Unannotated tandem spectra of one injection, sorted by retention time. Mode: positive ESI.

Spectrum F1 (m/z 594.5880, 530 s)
| m/z | rel. int. |
|---|---|
| 264.2693 | 100 |
| 576.5724 | 90 |
| 577.5809 | 45 |
| 591.4022 | 26 |
| 237.2412 | 23 |
| 265.2702 | 23 |
| 591.0674 | 18 |
| 184.8892 | 18 |
| 252.2673 | 16 |
| 236.2356 | 16 |

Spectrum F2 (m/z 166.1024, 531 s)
| m/z | rel. int. |
|---|---|
| 124.0872 | 100 |
| 148.0869 | 14 |
| 125.0874 | 8 |
| 84.0431 | 5 |
| 125.0699 | 5 |

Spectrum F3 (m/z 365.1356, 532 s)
| m/z | rel. int. |
|---|---|
| 365.1363 | 100 |
| 226.9502 | 16 |
| 90.9737 | 6 |
| 158.9677 | 5 |
| 124.0543 | 5 |
| 182.8975 | 5 |
| 243.0946 | 5 |
| 237.1315 | 5 |
| 104.0032 | 4 |
| 216.9275 | 4 |

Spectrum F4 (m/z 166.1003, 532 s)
| m/z | rel. int. |
|---|---|
| 166.0976 | 100 |
| 124.0873 | 44 |
| 148.0889 | 8 |
| 125.0851 | 4 |
| 84.0438 | 3 |
| 149.0741 | 2 |
| 83.0584 | 2 |

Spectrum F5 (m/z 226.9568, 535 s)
| m/z | rel. int. |
|---|---|
| 90.9760 | 100 |
| 158.9625 | 27 |
| 179.9771 | 17 |
| 114.9567 | 11 |
| 126.0637 | 10 |
| 184.1496 | 10 |
| 186.9389 | 10 |
| 161.9677 | 9 |
| 135.0519 | 8 |
| 125.0751 | 8 |

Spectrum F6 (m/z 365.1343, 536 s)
| m/z | rel. int. |
|---|---|
| 365.1351 | 100 |
| 90.9758 | 20 |
| 158.9645 | 12 |
| 226.9505 | 9 |
| 184.8859 | 8 |
| 241.1893 | 6 |
| 135.1133 | 6 |
| 203.1828 | 5 |
| 95.0811 | 5 |
| 195.9525 | 5 |

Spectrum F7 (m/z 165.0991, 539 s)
| m/z | rel. int. |
|---|---|
| 124.0876 | 100 |
| 148.0835 | 7 |
| 125.0748 | 7 |
| 123.0845 | 5 |
| 124.0589 | 4 |
| 107.0598 | 4 |

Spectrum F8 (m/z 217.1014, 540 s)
| m/z | rel. int. |
|---|---|
| 80.9503 | 100 |
| 105.0412 | 51 |
| 76.9026 | 47 |
| 201.1377 | 31 |
| 134.0606 | 30 |
| 136.0542 | 30 |
| 173.0614 | 28 |
| 187.1370 | 28 |
| 186.0851 | 27 |
| 90.9791 | 26 |

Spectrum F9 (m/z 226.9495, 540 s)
| m/z | rel. int. |
|---|---|
| 90.9763 | 100 |
| 158.9638 | 69 |
| 163.9638 | 16 |
| 226.9518 | 6 |
| 142.9737 | 6 |
| 130.0983 | 5 |
| 176.9722 | 5 |
| 185.0820 | 4 |

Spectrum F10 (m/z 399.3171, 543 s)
| m/z | rel. int. |
|---|---|
| 184.8892 | 100 |
| 284.8102 | 68 |
| 397.2053 | 35 |
| 342.6585 | 34 |
| 183.0677 | 31 |
| 233.0179 | 31 |
| 397.1389 | 29 |
| 286.1319 | 26 |
| 325.2275 | 26 |
| 193.0819 | 25 |

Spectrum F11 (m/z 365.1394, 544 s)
| m/z | rel. int. |
|---|---|
| 365.1367 | 100 |
| 226.9524 | 18 |
| 90.9771 | 10 |
| 158.9607 | 7 |
| 162.9090 | 5 |
| 193.0788 | 3 |
| 80.9457 | 3 |
| 97.0599 | 3 |
| 363.1915 | 3 |
| 359.0309 | 3 |

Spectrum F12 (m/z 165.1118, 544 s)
| m/z | rel. int. |
|---|---|
| 124.0864 | 100 |
| 165.1122 | 39 |
| 148.0866 | 18 |
| 107.0614 | 9 |
| 125.0845 | 9 |
| 125.0689 | 9 |
| 149.0864 | 6 |
| 147.0896 | 6 |

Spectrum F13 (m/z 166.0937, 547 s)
| m/z | rel. int. |
|---|---|
| 124.0867 | 100 |
| 148.0873 | 15 |
| 125.0859 | 10 |
| 125.0714 | 8 |
| 84.0454 | 4 |

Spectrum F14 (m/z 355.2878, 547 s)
| m/z | rel. int. |
|---|---|
| 355.2871 | 100 |
| 183.0752 | 16 |
| 284.8342 | 10 |
| 353.1512 | 10 |
| 219.0578 | 10 |
| 184.8888 | 9 |
| 123.0872 | 9 |
| 132.9869 | 9 |
| 315.2568 | 9 |
| 198.0917 | 9 |

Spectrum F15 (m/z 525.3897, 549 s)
| m/z | rel. int. |
|---|---|
| 525.3949 | 100 |
| 325.2137 | 38 |
| 245.1495 | 19 |
| 326.2135 | 15 |
| 186.1198 | 11 |
| 522.5975 | 11 |
| 215.1413 | 10 |
| 467.9701 | 9 |
| 352.1868 | 9 |
| 523.6208 | 9 |

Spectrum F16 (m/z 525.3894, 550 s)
| m/z | rel. int. |
|---|---|
| 525.3922 | 100 |
| 325.2121 | 42 |
| 245.1483 | 34 |
| 522.5945 | 25 |
| 184.8876 | 12 |
| 195.9712 | 10 |
| 154.0344 | 10 |
| 215.1233 | 9 |
| 226.9456 | 9 |
| 80.9493 | 8 |

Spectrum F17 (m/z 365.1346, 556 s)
| m/z | rel. int. |
|---|---|
| 365.1382 | 100 |
| 158.9659 | 12 |
| 226.9533 | 11 |
| 90.9769 | 8 |
| 113.0613 | 3 |
| 162.9940 | 3 |
| 252.8828 | 3 |
| 363.1859 | 3 |
| 99.0473 | 2 |
| 135.0909 | 2 |

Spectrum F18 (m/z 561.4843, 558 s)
| m/z | rel. int. |
|---|---|
| 561.4916 | 100 |
| 559.3750 | 79 |
| 559.5143 | 67 |
| 158.9647 | 31 |
| 282.2790 | 29 |
| 226.9485 | 22 |
| 310.3119 | 19 |
| 558.4860 | 16 |
| 515.3127 | 15 |
| 401.2444 | 12 |

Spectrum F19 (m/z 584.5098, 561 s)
| m/z | rel. int. |
|---|---|
| 283.2632 | 100 |
| 582.3671 | 76 |
| 582.8711 | 63 |
| 195.9711 | 29 |
| 265.2528 | 29 |
| 263.9539 | 22 |
| 494.9038 | 20 |
| 581.4504 | 18 |
| 284.2662 | 18 |
| 333.2768 | 17 |

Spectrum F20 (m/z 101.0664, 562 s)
| m/z | rel. int. |
|---|---|
| 83.0854 | 100 |
| 84.0854 | 86 |
| 83.0494 | 53 |

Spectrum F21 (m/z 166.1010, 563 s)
| m/z | rel. int. |
|---|---|
| 124.0868 | 100 |
| 166.0971 | 97 |
| 125.0842 | 12 |
| 107.0598 | 7 |
| 148.0886 | 7 |
| 84.0460 | 5 |

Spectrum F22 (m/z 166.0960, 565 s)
| m/z | rel. int. |
|---|---|
| 124.0862 | 100 |
| 166.0969 | 92 |
| 125.0747 | 8 |
| 148.0844 | 6 |
| 123.0897 | 6 |

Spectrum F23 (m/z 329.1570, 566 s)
| m/z | rel. int. |
|---|---|
| 329.1559 | 100 |
| 90.9771 | 36 |
| 327.1732 | 18 |
| 207.1245 | 18 |
| 255.1146 | 16 |
| 158.9607 | 15 |
| 102.0102 | 10 |
| 149.0987 | 9 |
| 149.0607 | 9 |
| 207.0642 | 9 |

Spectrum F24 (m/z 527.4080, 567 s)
| m/z | rel. int. |
|---|---|
| 527.4065 | 100 |
| 327.2241 | 29 |
| 525.8445 | 21 |
| 226.9489 | 19 |
| 250.2538 | 19 |
| 525.2689 | 14 |
| 181.0846 | 13 |
| 245.1473 | 11 |
| 255.0681 | 11 |
| 328.2165 | 10 |

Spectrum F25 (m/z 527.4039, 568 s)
| m/z | rel. int. |
|---|---|
| 527.4075 | 100 |
| 327.2289 | 64 |
| 506.4893 | 27 |
| 250.2572 | 18 |
| 507.5034 | 17 |
| 245.1495 | 16 |
| 525.2718 | 10 |
| 328.2249 | 9 |
| 273.1780 | 7 |
| 251.2630 | 6 |

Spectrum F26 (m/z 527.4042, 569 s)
| m/z | rel. int. |
|---|---|
| 527.4042 | 100 |
| 327.2275 | 55 |
| 245.1460 | 39 |
| 250.2555 | 13 |
| 328.2365 | 10 |
| 246.1485 | 8 |
| 85.1034 | 7 |
| 525.4321 | 7 |
| 525.3058 | 7 |
| 251.2601 | 6 |

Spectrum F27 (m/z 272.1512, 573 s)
| m/z | rel. int. |
|---|---|
| 272.1515 | 100 |
| 230.1393 | 34 |
| 270.2808 | 27 |
| 270.3113 | 12 |
| 174.0943 | 10 |
| 231.1249 | 10 |
| 149.0836 | 9 |
| 175.1012 | 9 |
| 148.0858 | 8 |
| 137.1047 | 8 |

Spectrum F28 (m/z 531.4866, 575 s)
| m/z | rel. int. |
|---|---|
| 531.4872 | 100 |
| 226.9510 | 5 |
| 90.9775 | 3 |
| 158.9619 | 3 |
| 528.5381 | 1 |
| 254.1522 | 1 |
| 529.4720 | 1 |
| 331.9490 | 1 |
| 399.9217 | 1 |
| 529.5459 | 1 |

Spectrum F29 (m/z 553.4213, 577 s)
| m/z | rel. int. |
|---|---|
| 550.6328 | 100 |
| 553.4169 | 96 |
| 551.6326 | 40 |
| 273.1811 | 36 |
| 325.2090 | 31 |
| 298.3492 | 12 |
| 326.2113 | 11 |
| 216.9193 | 10 |
| 217.1178 | 8 |
| 299.2588 | 7 |

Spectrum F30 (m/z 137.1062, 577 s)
| m/z | rel. int. |
|---|---|
| 137.1079 | 100 |
| 94.0676 | 11 |
| 122.0851 | 10 |
| 109.0748 | 7 |
| 121.0372 | 6 |

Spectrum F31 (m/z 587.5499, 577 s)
| m/z | rel. int. |
|---|---|
| 587.5509 | 100 |
| 570.5192 | 28 |
| 264.2751 | 13 |
| 206.1420 | 12 |
| 195.9713 | 11 |
| 325.2122 | 10 |
| 158.9677 | 9 |
| 553.4100 | 9 |
| 496.8990 | 8 |
| 352.8967 | 7 |

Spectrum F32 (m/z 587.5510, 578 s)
| m/z | rel. int. |
|---|---|
| 587.5528 | 100 |
| 264.2682 | 33 |
| 494.8940 | 26 |
| 546.9596 | 11 |
| 570.5209 | 11 |
| 252.2725 | 10 |
| 265.2690 | 10 |
| 553.4188 | 10 |
| 571.5245 | 9 |
| 451.0402 | 8 |

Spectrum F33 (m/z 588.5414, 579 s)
| m/z | rel. int. |
|---|---|
| 570.5227 | 100 |
| 264.2686 | 97 |
| 571.5266 | 50 |
| 216.9224 | 44 |
| 368.9478 | 38 |
| 252.2685 | 29 |
| 380.3934 | 24 |
| 97.0948 | 22 |
| 265.2337 | 22 |
| 292.2986 | 22 |

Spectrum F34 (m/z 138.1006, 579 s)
| m/z | rel. int. |
|---|---|
| 138.1037 | 100 |
| 121.0732 | 12 |
| 103.0103 | 10 |
| 105.0746 | 9 |
| 120.0808 | 5 |
| 120.0554 | 5 |

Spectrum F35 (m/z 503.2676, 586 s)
| m/z | rel. int. |
|---|---|
| 501.3360 | 100 |
| 501.3769 | 64 |
| 264.2696 | 52 |
| 270.9789 | 47 |
| 399.2497 | 43 |
| 178.9291 | 40 |
| 320.8113 | 40 |
| 435.0535 | 39 |
| 457.2685 | 34 |
| 501.2422 | 34 |

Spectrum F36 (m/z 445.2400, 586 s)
| m/z | rel. int. |
|---|---|
| 445.2356 | 100 |
| 443.3335 | 84 |
| 443.2820 | 13 |
| 399.2303 | 11 |
| 443.1870 | 8 |
| 359.2548 | 8 |
| 315.0914 | 6 |
| 216.9207 | 6 |
| 137.0603 | 5 |
| 307.0145 | 5 |

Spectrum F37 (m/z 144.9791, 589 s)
| m/z | rel. int. |
|---|---|
| 121.9659 | 100 |
| 144.9814 | 23 |
| 131.9623 | 11 |
| 123.9647 | 5 |

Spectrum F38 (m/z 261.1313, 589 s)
| m/z | rel. int. |
|---|---|
| 261.1309 | 100 |
| 126.0257 | 20 |
| 90.9765 | 18 |
| 221.1448 | 7 |
| 152.9661 | 7 |
| 192.0849 | 6 |
| 173.1009 | 5 |
| 148.0882 | 5 |
| 190.1010 | 5 |
| 245.1037 | 5 |

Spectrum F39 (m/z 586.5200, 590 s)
| m/z | rel. int. |
|---|---|
| 583.3826 | 100 |
| 584.3990 | 93 |
| 494.9007 | 91 |
| 305.2459 | 81 |
| 583.4308 | 73 |
| 190.0187 | 70 |
| 584.5228 | 70 |
| 161.1360 | 64 |
| 283.2513 | 58 |
| 582.8629 | 57 |

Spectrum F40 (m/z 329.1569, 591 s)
| m/z | rel. int. |
|---|---|
| 329.1579 | 100 |
| 90.9768 | 20 |
| 158.9650 | 15 |
| 207.1235 | 11 |
| 149.0572 | 9 |
| 255.1236 | 7 |
| 327.1768 | 5 |
| 124.0875 | 5 |
| 87.9780 | 5 |
| 327.2438 | 4 |

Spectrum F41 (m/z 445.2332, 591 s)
| m/z | rel. int. |
|---|---|
| 445.2353 | 100 |
| 443.3350 | 57 |
| 147.0143 | 14 |
| 399.2411 | 13 |
| 443.2136 | 12 |
| 226.9519 | 12 |
| 331.9469 | 10 |
| 295.1288 | 9 |
| 389.1651 | 7 |
| 443.2545 | 7 |

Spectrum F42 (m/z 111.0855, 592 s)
| m/z | rel. int. |
|---|---|
| 96.0066 | 100 |
| 94.0661 | 94 |
| 109.0807 | 63 |

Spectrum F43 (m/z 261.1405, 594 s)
| m/z | rel. int. |
|---|---|
| 90.9766 | 100 |
| 126.0286 | 81 |
| 250.2562 | 33 |
| 125.0309 | 30 |
| 158.0851 | 25 |
| 179.0922 | 20 |
| 137.0432 | 19 |
| 115.0571 | 17 |
| 139.0753 | 16 |
| 156.9861 | 15 |

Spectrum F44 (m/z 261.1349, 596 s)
| m/z | rel. int. |
|---|---|
| 261.1326 | 100 |
| 90.9756 | 12 |
| 126.0265 | 11 |
| 189.0975 | 7 |
| 97.1007 | 4 |
| 125.0368 | 4 |
| 178.0979 | 4 |
| 200.0548 | 3 |

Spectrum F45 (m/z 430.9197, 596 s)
| m/z | rel. int. |
|---|---|
| 226.9501 | 100 |
| 158.9647 | 51 |
| 429.2831 | 43 |
| 90.9775 | 35 |
| 428.3117 | 20 |
| 429.1994 | 18 |
| 429.2469 | 17 |
| 228.9636 | 10 |
| 384.8697 | 9 |
| 218.0835 | 9 |

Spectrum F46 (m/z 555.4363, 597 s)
| m/z | rel. int. |
|---|---|
| 555.4419 | 100 |
| 553.3539 | 62 |
| 273.1860 | 45 |
| 327.2281 | 29 |
| 534.5243 | 28 |
| 553.8541 | 23 |
| 553.2612 | 23 |
| 133.0909 | 21 |
| 535.5225 | 19 |
| 170.0285 | 15 |

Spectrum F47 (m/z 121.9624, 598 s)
| m/z | rel. int. |
|---|---|
| 121.9656 | 100 |
| 75.8877 | 12 |
| 107.8842 | 9 |
| 80.0496 | 7 |
| 95.0630 | 5 |
| 105.9493 | 4 |

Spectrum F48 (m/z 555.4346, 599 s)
| m/z | rel. int. |
|---|---|
| 555.4357 | 100 |
| 327.2267 | 27 |
| 273.1815 | 21 |
| 553.8485 | 12 |
| 553.3495 | 10 |
| 328.2303 | 9 |
| 552.6382 | 7 |
| 553.2571 | 5 |
| 299.1992 | 5 |
| 534.5250 | 3 |

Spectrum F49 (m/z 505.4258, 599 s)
| m/z | rel. int. |
|---|---|
| 503.2834 | 100 |
| 503.3545 | 18 |
| 233.0305 | 11 |
| 457.2716 | 8 |
| 503.4035 | 8 |
| 502.3439 | 8 |
| 234.0204 | 7 |
| 295.8896 | 6 |
| 180.1160 | 6 |
| 503.2215 | 6 |

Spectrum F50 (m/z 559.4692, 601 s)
| m/z | rel. int. |
|---|---|
| 559.4666 | 100 |
| 556.4375 | 20 |
| 557.4995 | 10 |
| 557.4525 | 7 |
| 557.2958 | 6 |
| 457.2712 | 5 |
| 87.0429 | 5 |
| 556.3972 | 5 |
| 273.1785 | 4 |
| 328.2250 | 4 |

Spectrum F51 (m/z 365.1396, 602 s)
| m/z | rel. int. |
|---|---|
| 365.1368 | 100 |
| 226.9518 | 14 |
| 158.9646 | 8 |
| 363.2191 | 6 |
| 90.9774 | 6 |
| 363.1317 | 3 |
| 162.9939 | 2 |
| 163.1173 | 2 |
| 310.1511 | 2 |
| 191.0192 | 2 |

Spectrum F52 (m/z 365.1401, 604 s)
| m/z | rel. int. |
|---|---|
| 365.1362 | 100 |
| 226.9515 | 8 |
| 363.1816 | 5 |
| 131.8531 | 4 |
| 342.7210 | 3 |
| 363.0872 | 3 |
| 158.9679 | 3 |
| 291.1250 | 3 |
| 230.9811 | 3 |
| 263.0954 | 3 |

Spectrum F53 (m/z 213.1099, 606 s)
| m/z | rel. int. |
|---|---|
| 213.1127 | 100 |
| 194.0944 | 8 |
| 151.0554 | 8 |
| 154.0128 | 8 |
| 152.0106 | 7 |
| 211.0878 | 7 |
| 188.9993 | 7 |
| 112.0773 | 5 |

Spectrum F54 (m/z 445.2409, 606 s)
| m/z | rel. int. |
|---|---|
| 445.2370 | 100 |
| 443.3317 | 52 |
| 226.9491 | 15 |
| 443.2251 | 12 |
| 90.9769 | 10 |
| 133.0992 | 7 |
| 158.9650 | 7 |
| 389.1748 | 7 |
| 187.0506 | 6 |
| 263.9592 | 6 |

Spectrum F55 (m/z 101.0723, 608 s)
| m/z | rel. int. |
|---|---|
| 101.0710 | 100 |
| 83.0890 | 3 |
| 88.0245 | 2 |

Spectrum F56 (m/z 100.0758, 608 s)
| m/z | rel. int. |
|---|---|
| 100.0759 | 100 |
| 83.0854 | 6 |

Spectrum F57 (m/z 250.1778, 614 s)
| m/z | rel. int. |
|---|---|
| 250.1791 | 100 |
| 118.0628 | 12 |
| 124.0781 | 11 |
| 190.0964 | 11 |
| 158.0914 | 9 |
| 175.0737 | 8 |
| 164.1183 | 7 |
| 180.0848 | 7 |
| 191.0945 | 7 |
| 80.9480 | 7 |

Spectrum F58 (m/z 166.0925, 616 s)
| m/z | rel. int. |
|---|---|
| 124.0867 | 100 |
| 148.0883 | 8 |
| 120.0795 | 8 |
| 125.0741 | 7 |
| 84.0458 | 4 |

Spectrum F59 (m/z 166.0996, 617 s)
| m/z | rel. int. |
|---|---|
| 166.0981 | 100 |
| 124.0871 | 87 |
| 125.0745 | 11 |

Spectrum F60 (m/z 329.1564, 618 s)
| m/z | rel. int. |
|---|---|
| 329.1578 | 100 |
| 90.9767 | 44 |
| 158.9616 | 26 |
| 268.2655 | 10 |
| 327.1404 | 10 |
| 197.0867 | 8 |
| 207.1266 | 8 |
| 177.0485 | 7 |
| 190.9713 | 7 |
| 213.0375 | 7 |

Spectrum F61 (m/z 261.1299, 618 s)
| m/z | rel. int. |
|---|---|
| 261.1309 | 100 |
| 126.0283 | 34 |
| 90.9780 | 11 |
| 158.9659 | 10 |
| 184.2059 | 9 |
| 161.0939 | 7 |
| 214.1588 | 6 |
| 124.0878 | 4 |
| 203.1310 | 4 |
| 125.0302 | 4 |

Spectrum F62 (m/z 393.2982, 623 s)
| m/z | rel. int. |
|---|---|
| 393.2991 | 100 |
| 149.0236 | 12 |
| 167.0357 | 2 |
| 281.1734 | 2 |
| 391.2925 | 1 |
| 150.0265 | 1 |
| 391.2569 | 1 |
| 391.3318 | 1 |
| 391.1610 | 1 |
| 308.2027 | 1 |

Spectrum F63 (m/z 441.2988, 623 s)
| m/z | rel. int. |
|---|---|
| 441.2998 | 100 |
| 399.2486 | 8 |
| 439.3432 | 7 |
| 439.3095 | 6 |
| 400.2608 | 4 |
| 438.4744 | 4 |
| 101.0731 | 3 |
| 315.1552 | 3 |
| 439.2473 | 2 |
| 100.0742 | 2 |

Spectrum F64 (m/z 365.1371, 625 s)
| m/z | rel. int. |
|---|---|
| 365.1342 | 100 |
| 90.9770 | 11 |
| 158.9655 | 8 |
| 226.9447 | 5 |
| 363.1728 | 3 |
| 363.2482 | 3 |
| 123.0423 | 3 |
| 82.9457 | 3 |
| 305.1374 | 2 |
| 163.0022 | 2 |

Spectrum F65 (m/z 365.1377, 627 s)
| m/z | rel. int. |
|---|---|
| 365.1357 | 100 |
| 90.9764 | 11 |
| 226.9538 | 9 |
| 158.9637 | 8 |
| 363.2051 | 3 |
| 237.1002 | 3 |
| 363.1830 | 3 |
| 363.2675 | 3 |
| 243.1003 | 3 |
| 195.9685 | 3 |

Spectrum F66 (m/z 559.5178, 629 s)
| m/z | rel. int. |
|---|---|
| 559.5187 | 100 |
| 226.9487 | 3 |
| 515.3139 | 2 |
| 293.9331 | 2 |
| 555.0415 | 2 |
| 193.0785 | 2 |
| 337.1026 | 2 |
| 557.4309 | 2 |
| 493.1777 | 1 |
| 557.4703 | 1 |

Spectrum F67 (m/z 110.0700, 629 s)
| m/z | rel. int. |
|---|---|
| 110.0701 | 100 |
| 97.0111 | 15 |

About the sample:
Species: Homo sapiens
MS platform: impact
Preparation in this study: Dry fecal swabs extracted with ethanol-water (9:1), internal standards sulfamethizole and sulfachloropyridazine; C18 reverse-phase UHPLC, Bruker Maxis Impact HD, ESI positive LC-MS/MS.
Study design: Fecal metabolomics of healthy rural infants sampled repeatedly over a series of study visits in a legume supplementation study. The design supports comparing metabolite profiles across study days within the same infants.
Extract: ethanol-water (9:1)
Time: day 0
Material: feces
Method: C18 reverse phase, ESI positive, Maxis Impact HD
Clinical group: healthy
Project: Malawi Legume Study
